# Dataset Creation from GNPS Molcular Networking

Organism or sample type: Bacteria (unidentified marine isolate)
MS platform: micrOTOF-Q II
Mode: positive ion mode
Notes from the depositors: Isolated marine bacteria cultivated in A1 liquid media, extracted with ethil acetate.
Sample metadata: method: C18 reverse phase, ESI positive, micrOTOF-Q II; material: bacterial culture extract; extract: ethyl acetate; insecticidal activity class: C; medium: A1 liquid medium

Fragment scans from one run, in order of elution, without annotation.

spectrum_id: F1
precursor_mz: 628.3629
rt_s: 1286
mz_array: [294.142, 316.112, 415.268, 492.276, 545.393, 546.384, 547.403, 592.393, 593.405, 594.406, 613.346, 626.284, 626.486, 628.372]
intensity_array: [7, 5, 7, 7, 6, 6, 7, 27, 9, 6, 6, 6, 9, 100]

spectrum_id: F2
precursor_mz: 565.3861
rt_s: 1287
mz_array: [264.052, 295.196, 296.201, 314.099, 349.260, 365.117, 374.105, 394.187, 439.265, 481.271, 487.326, 535.223, 550.435, 562.382]
intensity_array: [66, 73, 77, 78, 70, 68, 67, 66, 67, 100, 87, 77, 72, 67]

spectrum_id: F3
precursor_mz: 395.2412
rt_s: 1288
mz_array: [96.919, 98.098, 115.065, 121.102, 303.196, 306.146, 317.107, 322.148, 331.176, 336.242, 377.301, 379.358, 393.176, 395.244]
intensity_array: [9, 8, 8, 8, 9, 9, 8, 8, 9, 9, 12, 12, 13, 100]

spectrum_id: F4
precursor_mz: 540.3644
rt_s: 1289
mz_array: [95.081, 120.076, 296.247, 334.143, 336.194, 339.283, 341.279, 367.319, 391.257, 504.347, 505.350, 522.359, 537.417, 538.340]
intensity_array: [9, 29, 6, 7, 10, 13, 9, 11, 6, 100, 19, 12, 6, 18]

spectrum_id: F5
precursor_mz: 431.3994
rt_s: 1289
mz_array: [101.049, 275.031, 280.163, 296.295, 297.295, 351.262, 371.161, 381.156, 382.159, 394.199, 412.229, 413.221, 429.367, 431.397]
intensity_array: [6, 4, 4, 100, 16, 4, 5, 8, 4, 4, 6, 5, 4, 43]

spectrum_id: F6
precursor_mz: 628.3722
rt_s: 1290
mz_array: [147.081, 154.081, 291.679, 294.114, 352.230, 416.107, 493.276, 545.393, 546.421, 592.397, 611.379, 625.291, 626.356, 628.374]
intensity_array: [6, 7, 6, 6, 7, 9, 9, 12, 8, 25, 7, 7, 12, 100]

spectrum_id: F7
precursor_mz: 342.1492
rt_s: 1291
mz_array: [98.055, 103.050, 107.081, 250.087, 251.091, 274.067, 279.210, 283.086, 291.275, 296.292, 299.137, 307.247, 309.106, 340.072]
intensity_array: [37, 57, 35, 57, 100, 33, 34, 40, 31, 60, 40, 33, 43, 62]

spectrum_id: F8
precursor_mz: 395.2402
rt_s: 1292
mz_array: [91.048, 97.071, 109.074, 117.068, 291.185, 309.218, 331.207, 359.234, 361.235, 366.100, 379.149, 379.276, 393.164, 393.260]
intensity_array: [21, 20, 42, 41, 19, 26, 43, 21, 21, 20, 100, 25, 44, 19]

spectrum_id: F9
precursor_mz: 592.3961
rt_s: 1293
mz_array: [91.061, 269.188, 272.136, 285.175, 322.194, 331.881, 348.246, 382.125, 469.227, 473.355, 557.307, 578.368, 590.268, 592.396]
intensity_array: [6, 6, 6, 5, 9, 5, 5, 5, 5, 5, 7, 6, 11, 100]

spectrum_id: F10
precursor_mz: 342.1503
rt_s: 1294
mz_array: [115.054, 123.114, 250.083, 251.089, 265.248, 269.191, 294.071, 296.299, 307.216, 309.178, 324.333, 326.249, 340.065, 340.361]
intensity_array: [22, 24, 100, 68, 33, 19, 20, 52, 22, 21, 28, 21, 29, 54]

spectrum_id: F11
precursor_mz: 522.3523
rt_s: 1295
mz_array: [91.053, 250.089, 251.082, 270.072, 288.090, 294.134, 342.145, 343.154, 344.144, 481.330, 503.354, 520.190, 520.346, 522.348]
intensity_array: [2, 2, 3, 2, 2, 3, 9, 12, 2, 6, 2, 4, 4, 100]

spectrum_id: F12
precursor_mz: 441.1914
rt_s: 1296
mz_array: [91.050, 92.054, 119.076, 273.140, 280.148, 306.123, 307.120, 309.188, 324.094, 327.210, 329.136, 423.331, 425.302, 439.294]
intensity_array: [27, 8, 8, 12, 21, 100, 39, 8, 7, 7, 8, 13, 8, 18]

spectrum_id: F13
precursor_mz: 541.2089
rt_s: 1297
mz_array: [109.101, 265.182, 306.063, 329.104, 364.136, 365.151, 367.317, 373.247, 409.252, 482.307, 503.319, 527.176, 538.304, 539.328]
intensity_array: [30, 30, 28, 72, 90, 35, 31, 22, 22, 23, 27, 22, 42, 100]

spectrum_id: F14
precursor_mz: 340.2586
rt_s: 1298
mz_array: [107.071, 111.092, 156.139, 227.214, 255.038, 255.211, 256.212, 277.172, 284.253, 287.228, 295.264, 296.300, 307.203, 338.239]
intensity_array: [53, 19, 88, 24, 17, 100, 20, 21, 15, 15, 21, 25, 23, 26]

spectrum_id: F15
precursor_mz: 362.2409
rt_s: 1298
mz_array: [99.046, 105.065, 118.063, 278.245, 300.117, 315.104, 327.242, 330.131, 331.134, 345.141, 345.242, 359.148, 360.139, 362.240]
intensity_array: [2, 3, 2, 2, 3, 8, 3, 9, 5, 4, 2, 3, 59, 100]

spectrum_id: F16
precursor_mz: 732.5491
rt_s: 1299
mz_array: [105.066, 117.092, 291.218, 349.268, 407.288, 425.307, 465.336, 633.454, 634.447, 715.518, 716.508, 717.501, 730.477, 732.544]
intensity_array: [5, 10, 14, 8, 7, 8, 8, 28, 15, 41, 12, 8, 6, 100]

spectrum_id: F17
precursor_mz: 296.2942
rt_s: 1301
mz_array: [91.040, 97.031, 105.076, 110.058, 116.059, 119.968, 135.976, 140.047, 167.056, 179.113, 277.215, 278.198, 281.193, 296.292]
intensity_array: [10, 11, 8, 38, 11, 18, 10, 9, 12, 13, 11, 36, 11, 100]

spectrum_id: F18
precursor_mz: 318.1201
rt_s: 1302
mz_array: [98.063, 107.086, 107.966, 111.109, 123.153, 137.104, 143.096, 204.090, 232.205, 271.069, 299.209, 300.191, 316.099, 318.120]
intensity_array: [19, 20, 25, 35, 17, 17, 19, 19, 18, 17, 26, 20, 65, 100]

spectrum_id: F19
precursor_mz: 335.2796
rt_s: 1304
mz_array: [91.047, 113.014, 116.064, 130.034, 177.138, 280.091, 289.124, 301.306, 302.065, 302.143, 317.206, 318.238, 319.215, 333.236]
intensity_array: [64, 30, 35, 38, 47, 30, 33, 31, 35, 31, 36, 34, 56, 100]

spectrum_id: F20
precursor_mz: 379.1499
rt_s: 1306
mz_array: [72.957, 91.052, 97.058, 105.044, 128.061, 306.106, 310.111, 325.174, 325.253, 351.147, 352.139, 363.141, 377.220, 379.155]
intensity_array: [4, 4, 4, 5, 6, 5, 5, 4, 5, 100, 22, 8, 7, 12]

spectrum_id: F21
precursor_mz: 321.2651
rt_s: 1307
mz_array: [103.050, 108.085, 110.053, 111.119, 115.090, 134.100, 256.106, 260.166, 279.201, 287.086, 303.225, 304.223, 319.238, 321.262]
intensity_array: [26, 41, 26, 100, 36, 30, 33, 32, 27, 27, 49, 36, 51, 27]

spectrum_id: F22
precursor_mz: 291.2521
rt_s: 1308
mz_array: [94.017, 94.068, 98.062, 105.079, 119.071, 151.088, 157.091, 167.066, 251.127, 273.179, 274.236, 275.188, 289.090, 289.221]
intensity_array: [46, 56, 46, 73, 54, 24, 52, 26, 38, 38, 16, 100, 57, 29]

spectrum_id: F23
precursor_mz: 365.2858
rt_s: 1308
mz_array: [91.046, 107.051, 109.030, 120.078, 145.100, 183.072, 287.069, 316.173, 320.123, 322.201, 322.339, 330.134, 363.125, 363.367]
intensity_array: [71, 64, 68, 83, 79, 87, 94, 76, 100, 64, 65, 62, 94, 67]

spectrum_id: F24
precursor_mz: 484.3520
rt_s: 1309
mz_array: [95.080, 110.091, 139.131, 273.134, 283.126, 337.225, 384.161, 396.254, 405.278, 420.217, 451.255, 467.314, 481.188, 482.320]
intensity_array: [64, 32, 32, 35, 35, 33, 49, 32, 32, 36, 56, 72, 39, 100]

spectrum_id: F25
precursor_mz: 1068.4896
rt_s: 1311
mz_array: [155.074, 296.302, 365.251, 421.337, 432.186, 535.260, 539.186, 621.291, 625.227, 711.280, 797.305, 883.345, 1007.546, 1068.487]
intensity_array: [13, 7, 8, 8, 7, 12, 17, 11, 13, 7, 16, 8, 8, 100]

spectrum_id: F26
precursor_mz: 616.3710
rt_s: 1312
mz_array: [291.176, 291.252, 309.146, 310.151, 329.164, 367.193, 368.193, 385.193, 407.221, 466.241, 483.276, 541.305, 600.388, 614.415]
intensity_array: [25, 33, 59, 22, 23, 100, 31, 27, 32, 23, 44, 52, 33, 33]

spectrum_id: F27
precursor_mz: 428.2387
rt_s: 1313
mz_array: [107.084, 136.063, 148.056, 263.119, 283.087, 286.059, 291.193, 292.189, 300.256, 336.146, 339.155, 382.286, 411.337, 426.316]
intensity_array: [24, 100, 15, 14, 16, 21, 22, 17, 18, 15, 42, 15, 19, 28]

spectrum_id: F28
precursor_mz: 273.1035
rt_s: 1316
mz_array: [105.034, 105.078, 106.038, 115.050, 116.052, 134.066, 140.048, 141.064, 143.102, 167.060, 195.036, 255.108, 271.209, 273.101]
intensity_array: [2, 2, 2, 1, 1, 1, 39, 2, 1, 8, 1, 1, 1, 100]

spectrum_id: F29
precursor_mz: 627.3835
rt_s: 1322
mz_array: [301.158, 315.197, 349.230, 369.141, 378.276, 423.263, 438.299, 500.425, 513.353, 612.359, 613.344, 624.458, 625.414, 627.377]
intensity_array: [4, 5, 5, 4, 4, 5, 7, 3, 5, 14, 5, 4, 6, 100]

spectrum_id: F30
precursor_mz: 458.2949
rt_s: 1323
mz_array: [288.103, 289.109, 290.123, 302.117, 304.116, 316.114, 331.272, 344.159, 358.178, 375.298, 384.227, 439.291, 456.237, 456.331]
intensity_array: [32, 100, 28, 57, 13, 16, 11, 11, 12, 11, 10, 12, 11, 16]
